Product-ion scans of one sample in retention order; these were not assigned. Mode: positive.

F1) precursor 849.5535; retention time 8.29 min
strong (>30%): 849.553
weak (<5%): 849.446

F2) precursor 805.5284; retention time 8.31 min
strong (>30%): 805.528
medium (5-30%): 184.072
weak (<5%): 631.578

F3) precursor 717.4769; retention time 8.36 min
strong (>30%): 717.475
medium (5-30%): 184.075 306.282 308.294
weak (<5%): 714.445

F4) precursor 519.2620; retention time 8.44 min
strong (>30%): 519.263
medium (5-30%): 135.004 255.235 307.110 517.366

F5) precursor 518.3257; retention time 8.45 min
strong (>30%): 518.323
medium (5-30%): 135.003 184.072 363.170

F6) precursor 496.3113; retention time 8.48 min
strong (>30%): 496.310
medium (5-30%): 184.074 255.228 441.227 493.800 494.568

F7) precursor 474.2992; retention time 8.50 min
strong (>30%): 307.112 474.298
medium (5-30%): 209.080 251.050 255.230 363.172 364.179 471.255

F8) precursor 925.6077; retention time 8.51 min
strong (>30%): 925.607
weak (<5%): 255.231 337.278 599.500

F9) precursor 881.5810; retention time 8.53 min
strong (>30%): 881.581
weak (<5%): 255.230 256.237 257.241

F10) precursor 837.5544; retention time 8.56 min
strong (>30%): 837.555
weak (<5%): 184.073 255.232 256.235 652.604

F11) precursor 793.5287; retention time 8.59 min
strong (>30%): 793.528
weak (<5%): 184.072 255.237 256.237 605.547

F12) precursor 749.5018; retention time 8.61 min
strong (>30%): 749.502
weak (<5%): 184.072 255.234 256.230

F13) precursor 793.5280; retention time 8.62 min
strong (>30%): 793.523
medium (5-30%): 184.074 605.551 606.562
weak (<5%): 325.209

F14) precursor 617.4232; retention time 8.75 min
strong (>30%): 477.989 540.007 558.017 617.422
medium (5-30%): 287.948 289.943 291.939 331.954 351.960 373.961 393.972 413.978 415.972 455.988 457.985 475.995 541.010
weak (<5%): 353.957

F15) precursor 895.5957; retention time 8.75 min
strong (>30%): 895.596
weak (<5%): 284.273

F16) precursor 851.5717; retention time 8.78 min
strong (>30%): 851.570
weak (<5%): 284.264 592.533

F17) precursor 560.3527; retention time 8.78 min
strong (>30%): 560.352
medium (5-30%): 309.278
weak (<5%): 310.289

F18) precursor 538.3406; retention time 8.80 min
strong (>30%): 538.339
medium (5-30%): 309.281
weak (<5%): 133.085 135.004 282.282 311.292 536.586 536.626

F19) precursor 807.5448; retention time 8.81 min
strong (>30%): 807.543
medium (5-30%): 184.073
weak (<5%): 86.097 177.089 625.523 626.591 627.590 750.576

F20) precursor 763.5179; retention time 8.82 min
strong (>30%): 763.517
medium (5-30%): 184.073
weak (<5%): 86.097 135.003 185.076 461.264 760.490 760.589 760.971 761.578

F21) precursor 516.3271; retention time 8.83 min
strong (>30%): 516.327
medium (5-30%): 309.279
weak (<5%): 123.116 135.002

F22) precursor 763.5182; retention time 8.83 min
strong (>30%): 184.074 763.518
medium (5-30%): 185.077
weak (<5%): 461.261 760.595

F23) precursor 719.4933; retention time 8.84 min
strong (>30%): 719.492
medium (5-30%): 308.296
weak (<5%): 184.072 283.263 306.277 309.300 313.275 716.459 716.962 717.402 717.467

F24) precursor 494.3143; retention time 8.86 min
strong (>30%): 494.313
weak (<5%): 251.089 309.277 491.297

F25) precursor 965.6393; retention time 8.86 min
strong (>30%): 965.638
weak (<5%): 89.059

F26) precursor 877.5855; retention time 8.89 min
strong (>30%): 877.586
weak (<5%): 309.277 310.283

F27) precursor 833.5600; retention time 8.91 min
strong (>30%): 833.560
weak (<5%): 309.281 310.284 652.597 776.597

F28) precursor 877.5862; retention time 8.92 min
strong (>30%): 877.584
weak (<5%): 184.073

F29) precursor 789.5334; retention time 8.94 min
strong (>30%): 184.073 789.534
weak (<5%): 125.000 185.076 309.282 310.285 603.534 605.556 786.596 787.664

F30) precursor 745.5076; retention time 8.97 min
strong (>30%): 745.507
weak (<5%): 184.072 306.279 307.279 308.293 310.282

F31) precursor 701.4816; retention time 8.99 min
strong (>30%): 701.481
weak (<5%): 135.005 184.073

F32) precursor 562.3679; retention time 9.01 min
strong (>30%): 559.131 560.131
medium (5-30%): 282.282 559.417 562.363
weak (<5%): 560.432

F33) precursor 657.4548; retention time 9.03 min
strong (>30%): 657.455
weak (<5%): 184.071 655.419

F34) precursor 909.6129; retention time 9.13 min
strong (>30%): 909.611
weak (<5%): 184.074 283.015 283.262 284.268 907.539

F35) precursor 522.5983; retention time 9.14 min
strong (>30%): 522.599
medium (5-30%): 135.004
weak (<5%): 184.073 271.325

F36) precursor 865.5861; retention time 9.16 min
strong (>30%): 865.585
medium (5-30%): 863.523
weak (<5%): 123.042 184.075 381.293

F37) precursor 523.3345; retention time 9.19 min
strong (>30%): 523.332
medium (5-30%): 135.000 184.073 298.346 520.315

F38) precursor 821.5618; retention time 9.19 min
strong (>30%): 821.558
medium (5-30%): 184.073
weak (<5%): 633.590 634.578 819.497

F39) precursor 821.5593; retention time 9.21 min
strong (>30%): 821.559
medium (5-30%): 184.074
weak (<5%): 195.000 283.259 284.265 633.589 634.583 819.504

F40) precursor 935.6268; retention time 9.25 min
strong (>30%): 935.627
weak (<5%): 305.978

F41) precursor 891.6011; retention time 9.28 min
strong (>30%): 891.604
weak (<5%): 776.588 835.662

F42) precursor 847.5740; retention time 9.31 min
strong (>30%): 847.575
weak (<5%): 184.074 659.599 660.597

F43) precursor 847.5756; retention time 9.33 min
strong (>30%): 847.571
medium (5-30%): 184.073 659.595 660.600

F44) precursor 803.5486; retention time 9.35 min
strong (>30%): 803.550
medium (5-30%): 184.073
weak (<5%): 185.078 193.089 306.275 309.277 381.190 631.580 801.675

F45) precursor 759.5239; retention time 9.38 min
strong (>30%): 184.074 759.522
medium (5-30%): 185.078
weak (<5%): 125.002 310.284

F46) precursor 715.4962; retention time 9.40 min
strong (>30%): 715.495
medium (5-30%): 184.073 306.279 308.295
weak (<5%): 309.297 575.506 617.516

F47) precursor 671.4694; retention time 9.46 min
strong (>30%): 671.471
medium (5-30%): 283.264 311.293 312.295 577.513
weak (<5%): 135.119 669.327

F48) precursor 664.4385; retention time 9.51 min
strong (>30%): 311.293 664.439
medium (5-30%): 312.295 323.087 401.288 402.289 495.259 551.322 661.339 661.479

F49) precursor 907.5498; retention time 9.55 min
strong (>30%): 907.546
medium (5-30%): 305.981
weak (<5%): 123.046

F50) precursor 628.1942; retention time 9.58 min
strong (>30%): 223.064 355.070 356.070
medium (5-30%): 73.046 207.032 224.064 225.043 267.000 281.051 285.010 286.011 299.062 300.062 341.021 357.070 359.030 371.101 372.098

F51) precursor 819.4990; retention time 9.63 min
strong (>30%): 184.073 819.497
medium (5-30%): 185.079 186.081 633.577
weak (<5%): 125.000 817.551

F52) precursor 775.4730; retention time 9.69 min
strong (>30%): 184.073
medium (5-30%): 284.812 775.478
weak (<5%): 146.982 307.281

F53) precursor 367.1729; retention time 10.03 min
strong (>30%): 123.042 184.887 237.113 307.147 365.158 365.196

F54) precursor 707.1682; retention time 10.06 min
strong (>30%): 707.168
medium (5-30%): 357.070
weak (<5%): 184.073 223.063 281.052 287.011 297.080 299.061 355.071 356.073 358.065 359.028 361.026 371.095 429.089 430.101 431.083 705.521

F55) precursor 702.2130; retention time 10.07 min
strong (>30%): 223.064 299.063 355.070 356.071
medium (5-30%): 149.043 167.055 224.065 225.046 266.999 281.051 285.010 297.082 341.018 357.066 359.029 360.026 371.100 429.090

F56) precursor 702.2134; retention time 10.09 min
strong (>30%): 223.063 285.010 299.064 355.070 356.071 359.032
medium (5-30%): 73.047 225.041 281.051 286.012 341.018 357.071 360.030 361.026 371.102 429.086 430.093 445.116

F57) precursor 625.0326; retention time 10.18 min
strong (>30%): 622.029
medium (5-30%): 477.990 540.007 623.031
weak (<5%): 393.971 455.986 475.994 558.017

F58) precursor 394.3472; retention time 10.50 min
strong (>30%): 394.348
medium (5-30%): 134.096 184.071 223.099
weak (<5%): 109.099 123.044 137.096 322.253 323.261

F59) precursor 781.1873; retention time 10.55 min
strong (>30%): 781.185
medium (5-30%): 299.061 355.070 356.073 357.067
weak (<5%): 184.073 223.066 224.064 281.052 283.050 285.011 341.018 359.028 360.031 361.025 371.101 372.102 431.086

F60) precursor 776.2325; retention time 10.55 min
strong (>30%): 223.064 299.061 355.071 356.070 359.030
medium (5-30%): 266.999 281.051 285.010 297.083 300.061 301.059 341.019 357.067 360.032 371.100 372.100 429.089 430.089

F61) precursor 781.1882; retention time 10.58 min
strong (>30%): 781.188
medium (5-30%): 184.073 223.060 299.078 301.068 355.071 356.072 357.069 362.028
weak (<5%): 225.044 267.000 281.052 285.007 300.061 342.022 358.080 371.105 431.090

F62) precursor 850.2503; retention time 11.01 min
strong (>30%): 299.061 355.070 356.071 371.100
medium (5-30%): 223.064 225.045 267.000 281.050 285.010 300.062 341.017 357.068 359.029 360.030 372.100 429.091 430.089 445.120

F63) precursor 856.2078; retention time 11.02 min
strong (>30%): 355.068 856.206
medium (5-30%): 223.065 281.052 285.008 299.065 301.062 341.018 356.068 357.069 358.073 359.034 360.029 361.023 371.102 372.103 431.089 433.091

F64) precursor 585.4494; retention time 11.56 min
strong (>30%): 585.448
medium (5-30%): 181.084 341.158 529.388 582.364
weak (<5%): 123.041 132.990 137.058 165.052 193.080 195.101 209.077 239.125 255.124 295.147 311.144 381.203 583.348

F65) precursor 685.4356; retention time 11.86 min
strong (>30%): 685.435

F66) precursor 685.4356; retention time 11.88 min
strong (>30%): 685.435

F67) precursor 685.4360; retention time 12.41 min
strong (>30%): 685.435
medium (5-30%): 123.040 683.435 683.637
weak (<5%): 165.053 193.083 197.079 226.952 255.120 277.139 323.141 369.148 381.187 383.166 401.208 683.362 683.548 683.591

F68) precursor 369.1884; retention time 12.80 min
strong (>30%): 123.042 179.068 181.083 183.060 209.080 237.110 295.159 367.142 367.168 367.209 369.188
medium (5-30%): 193.084 255.119

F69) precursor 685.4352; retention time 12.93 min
strong (>30%): 685.434
medium (5-30%): 137.054 197.077 209.078 237.106 249.110 253.097 267.120 329.157 351.178 683.428
weak (<5%): 123.039 211.096 251.088 373.203 553.289 683.335 683.586

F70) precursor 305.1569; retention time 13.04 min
strong (>30%): 305.156
medium (5-30%): 303.139
weak (<5%): 249.110 259.115

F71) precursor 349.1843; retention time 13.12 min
strong (>30%): 349.182
medium (5-30%): 347.167
weak (<5%): 235.130

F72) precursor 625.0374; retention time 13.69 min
strong (>30%): 622.028
medium (5-30%): 540.006 623.032
weak (<5%): 393.970 455.988 475.994 477.989 558.016

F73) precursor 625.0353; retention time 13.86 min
strong (>30%): 622.029
medium (5-30%): 540.006 623.031
weak (<5%): 393.971 455.988 475.994 477.990 558.017

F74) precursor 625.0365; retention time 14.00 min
strong (>30%): 622.029
medium (5-30%): 540.006 623.032
weak (<5%): 393.971 455.987 475.994 477.989 558.017

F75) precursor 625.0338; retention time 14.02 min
strong (>30%): 622.029
medium (5-30%): 540.007 623.031
weak (<5%): 393.971 455.989 475.994 477.989 558.016

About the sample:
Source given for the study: food metagenome
Instrument: maXis
Study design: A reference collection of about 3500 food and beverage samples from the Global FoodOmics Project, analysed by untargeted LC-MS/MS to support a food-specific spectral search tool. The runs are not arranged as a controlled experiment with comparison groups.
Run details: material: food and beverage; method: C18 RP-UHPLC, Bruker maXis Impact Q-TOF, positive mode LC-MS/MS; extract: ethanol
Dataset: Global Foodomics dataset 3500
